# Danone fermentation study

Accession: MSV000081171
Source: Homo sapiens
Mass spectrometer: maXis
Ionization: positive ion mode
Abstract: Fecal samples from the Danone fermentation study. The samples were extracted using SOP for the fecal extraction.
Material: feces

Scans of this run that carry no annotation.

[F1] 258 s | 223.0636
#mz,Abundance
137.0891,149
139.1156,252
162.1023,180
165.0905,175
168.9979,149
171.0687,155
179.1082,190
207.0303,242
209.0120,433
223.0634,999

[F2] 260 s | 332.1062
#mz,Abundance
85.1020,41
105.0327,60
140.0139,215
149.0593,678
150.0589,37
158.1263,34
177.0279,248
193.0860,36
195.0399,39
332.1078,999

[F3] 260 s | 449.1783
#mz,Abundance
100.0232,30
179.0052,31
239.1338,31
285.0660,28
408.2026,28
409.0721,29
447.1607,47
447.2425,34
447.2733,77
449.1811,999

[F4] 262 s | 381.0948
#mz,Abundance
79.0606,100
163.0725,97
171.1402,105
189.1146,135
215.0256,129
233.0846,218
346.2516,108
372.2598,118
372.3326,102
381.0908,999

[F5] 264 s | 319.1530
#mz,Abundance
81.0689,37
138.0428,38
149.0606,50
185.1301,43
201.0081,46
204.1203,45
231.0760,33
253.0515,47
279.0949,61
319.1493,999

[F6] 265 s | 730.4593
#mz,Abundance
131.0846,138
140.0896,132
223.0583,110
406.2511,175
407.2535,132
478.2676,149
591.3331,138
605.3735,236
606.3926,113
730.4543,999

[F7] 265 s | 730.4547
#mz,Abundance
195.0992,92
313.1922,110
344.1639,86
352.0599,84
479.2762,96
480.2802,144
481.2841,122
605.3682,339
606.3735,166
730.4575,999

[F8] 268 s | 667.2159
#mz,Abundance
337.1050,534
338.1088,101
353.0998,999
354.1027,207

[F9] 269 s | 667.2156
#mz,Abundance
337.1035,408
338.1069,91
353.0995,999
354.1027,242

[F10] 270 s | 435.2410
#mz,Abundance
81.0333,307
133.0221,199
133.0908,237
149.0600,275
260.2358,224
335.1801,474
361.2026,237
415.2819,243
433.2506,999
433.3102,250

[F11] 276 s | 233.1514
#mz,Abundance
105.0352,387
150.9349,75
178.9962,83
192.0938,91
193.0143,150
196.9014,103
209.0639,119
215.0043,87
231.0733,126
233.1543,999

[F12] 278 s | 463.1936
#mz,Abundance
163.0745,41
178.9979,23
233.0794,27
291.0651,28
347.1099,122
355.1642,22
405.2272,27
461.2575,27
461.2887,31
463.1928,999

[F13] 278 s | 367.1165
#mz,Abundance
243.0998,52
365.1360,999
367.1123,130

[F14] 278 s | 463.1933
#mz,Abundance
182.0755,19
197.1321,16
233.0777,32
277.1390,18
285.0962,17
347.1109,108
349.0165,16
461.2068,20
461.2687,22
463.1928,999

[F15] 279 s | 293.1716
#mz,Abundance
93.0714,236
123.0404,185
164.0222,137
176.1151,171
183.1032,212
192.0693,130
233.0404,137
233.1161,137
235.1325,222
293.1743,999

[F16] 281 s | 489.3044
#mz,Abundance
89.0582,75
137.1381,67
202.0914,81
267.1353,81
269.1398,93
289.1230,83
430.1927,69
487.2288,81
487.2640,83
489.3063,999

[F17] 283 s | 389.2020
#mz,Abundance
154.0067,189
163.0096,352
172.9750,85
182.0354,191
201.0450,95
210.0659,254
238.0971,787
247.1030,105
266.1279,999
321.1172,122

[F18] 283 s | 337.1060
#mz,Abundance
149.0587,13
269.1323,7
335.2193,164
337.1041,999

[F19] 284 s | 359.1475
#mz,Abundance
105.0319,170
147.0785,90
149.0601,90
163.0744,999
164.0794,214
243.0800,98
275.1534,130
296.8656,136
349.6707,107
359.1430,805

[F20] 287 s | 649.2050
#mz,Abundance
335.0892,184
335.2183,50
337.1042,999
338.1087,208

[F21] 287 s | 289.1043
#mz,Abundance
113.0607,79
128.9854,95
134.1019,82
145.0965,82
183.0189,98
207.0091,124
238.1385,88
247.1278,95
271.1342,121
289.1045,999

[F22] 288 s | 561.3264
#mz,Abundance
125.0965,422
189.1132,474
227.1311,999
245.1409,567
373.2245,951
387.2327,353
401.2230,373
525.3085,712
543.3202,615
561.3347,543

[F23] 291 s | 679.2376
#mz,Abundance
121.1077,43
337.1048,606
338.1107,95
339.1122,92
365.1346,999
366.1396,309
677.3005,42

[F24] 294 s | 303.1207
#mz,Abundance
161.0986,76
163.0829,144
177.0542,76
216.1306,104
243.0808,113
243.1954,110
266.2224,98
285.1650,76
301.2071,98
303.1221,999

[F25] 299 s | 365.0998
#mz,Abundance
117.0938,20
149.0581,41
166.0928,23
293.0267,19
293.1149,19
313.0478,18
331.0532,25
359.3683,20
363.2098,41
365.1027,999

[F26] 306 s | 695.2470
#mz,Abundance
337.1051,284
381.1306,999
382.1340,238

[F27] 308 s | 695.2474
#mz,Abundance
337.1053,121
381.1298,999
382.1337,190
383.1390,41

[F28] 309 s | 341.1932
#mz,Abundance
105.0331,188
163.0765,999
163.1205,52
164.0726,70
235.0919,57
259.1721,62
303.2335,62
325.0225,50
339.1117,133
341.1918,644

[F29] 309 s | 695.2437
#mz,Abundance
337.1053,259
338.1057,55
381.1302,999
382.1314,156

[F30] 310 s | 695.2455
#mz,Abundance
335.2200,51
337.1037,311
338.1118,192
381.1320,999
382.1287,216
693.4323,43

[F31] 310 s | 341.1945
#mz,Abundance
104.9848,44
105.0315,147
135.1180,41
163.0750,669
285.1378,40
339.1084,42
339.1761,54
339.2379,56
339.3471,37
341.1927,999

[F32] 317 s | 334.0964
#mz,Abundance
105.0332,117
149.0596,999
150.0636,134
334.0972,193

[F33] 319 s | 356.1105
#mz,Abundance
105.0337,194
149.0598,999
150.0626,43
179.0043,41
197.0117,82
311.0797,112
356.1073,324

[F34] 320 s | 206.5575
#mz,Abundance
105.0332,999
106.0365,264
124.0839,103
148.0867,159
150.9850,132
161.9980,107
165.1141,215
195.0504,163
197.0106,570
204.0499,127

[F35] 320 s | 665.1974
#mz,Abundance
337.1057,999
338.1086,164
339.1077,42
353.0767,226
354.0818,40
355.2137,83
373.2253,96
391.2370,45

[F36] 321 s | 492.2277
#mz,Abundance
105.0333,103
149.0587,205
197.0125,69
215.0231,68
334.0965,999
335.0992,105
371.0780,51
475.1056,94

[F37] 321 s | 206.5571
#mz,Abundance
105.0332,999
106.0359,323
107.9809,102
111.9712,119
165.1126,284
179.0026,303
195.0508,228
197.0137,280
198.0133,115
204.0539,313

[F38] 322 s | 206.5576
#mz,Abundance
105.0346,999
106.0394,218
124.0857,94
160.9931,98
165.1172,78
195.0526,76
196.1079,88
197.0084,226
204.0561,104
205.0575,70

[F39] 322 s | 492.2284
#mz,Abundance
105.0336,101
149.0586,242
179.0020,42
215.0218,50
334.0964,999
335.0973,76
371.0832,50
475.1062,114

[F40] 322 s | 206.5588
#mz,Abundance
105.0343,999
106.0329,102
148.0838,144
149.0932,105
150.9852,144
165.1126,144
179.0009,428
195.0062,109
195.0488,472
197.0133,341

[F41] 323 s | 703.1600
#mz,Abundance
149.0588,167
179.0018,78
197.0105,66
334.0907,68
337.1062,121
389.0651,145
407.0554,999
408.0594,106
409.0551,302
701.4357,65

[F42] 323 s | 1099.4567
#mz,Abundance
417.2505,43
477.2667,52
799.3721,43
859.3651,29
919.3912,52
979.4225,67
1039.4431,78
1040.4398,33
1041.4558,34
1099.4573,999

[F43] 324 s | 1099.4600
#mz,Abundance
417.2338,41
859.3625,61
860.3653,42
919.3904,102
920.3936,44
979.4131,59
980.4199,48
1039.4343,106
1040.4362,91
1099.4594,999

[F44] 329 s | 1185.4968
#mz,Abundance
765.3470,41
825.3694,47
945.4084,41
946.4236,39
1005.4277,51
1065.4457,89
1066.4510,68
1125.4653,137
1126.4883,94
1185.4980,999

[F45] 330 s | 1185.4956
#mz,Abundance
705.3334,40
825.3600,64
885.3923,63
945.4097,63
1005.4347,66
1065.4587,88
1125.4629,133
1126.4744,96
1127.4736,60
1185.4910,999

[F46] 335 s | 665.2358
#mz,Abundance
337.1051,648
338.1076,147
351.1199,999
352.1227,229
353.1265,41

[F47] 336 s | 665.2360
#mz,Abundance
337.1037,848
338.1080,164
351.1196,999
352.1245,225
353.1290,43

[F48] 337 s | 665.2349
#mz,Abundance
337.1050,756
338.1091,139
351.1205,999
352.1250,194
663.4297,40

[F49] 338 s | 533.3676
#mz,Abundance
149.0602,230
166.0879,36
193.0820,31
223.1254,32
307.1140,28
445.2099,33
510.9954,31
530.3655,35
531.3737,61
533.3661,999

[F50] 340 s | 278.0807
#mz,Abundance
105.0339,179
109.1026,93
137.0099,53
145.0173,49
149.0600,83
163.0238,87
179.0018,103
203.1058,61
215.0237,65
278.0827,999

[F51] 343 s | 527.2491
#mz,Abundance
89.0611,165
133.0851,259
185.0818,95
267.1309,146
367.1274,103
399.7442,108
467.2334,122
525.2056,100
525.2654,149
527.2486,999

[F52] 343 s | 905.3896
#mz,Abundance
168.1558,117
211.1559,146
247.1322,122
291.1142,114
403.2445,178
725.3453,134
726.3206,131
726.3596,146
845.3789,169
905.4020,999

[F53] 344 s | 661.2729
#mz,Abundance
235.0366,85
291.0938,247
337.1066,446
338.1074,110
345.1833,87
347.1593,999
348.1636,108
365.1314,50

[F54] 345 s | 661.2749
#mz,Abundance
291.0980,83
337.1051,404
338.1109,48
345.1810,154
346.1818,41
347.1585,999
348.1600,61
659.3948,44

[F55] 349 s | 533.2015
#mz,Abundance
105.0335,151
163.0756,176
197.0137,40
362.1276,999
363.1322,116
503.1374,234
504.1420,81

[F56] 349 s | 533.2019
#mz,Abundance
105.0335,199
163.0757,180
362.1279,999
363.1302,99
503.1392,237

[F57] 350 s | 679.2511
#mz,Abundance
337.1046,999
338.1070,181
365.1365,549
366.1387,145
676.3990,46
676.9081,40

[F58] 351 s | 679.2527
#mz,Abundance
337.1049,999
338.1095,168
365.1363,584
366.1382,121

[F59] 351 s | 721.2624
#mz,Abundance
163.0758,292
365.1352,999
366.1397,245
379.1156,634
380.1203,124
381.1243,55

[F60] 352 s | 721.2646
#mz,Abundance
163.0756,199
365.1368,999
366.1403,225
379.1142,499
380.1171,89
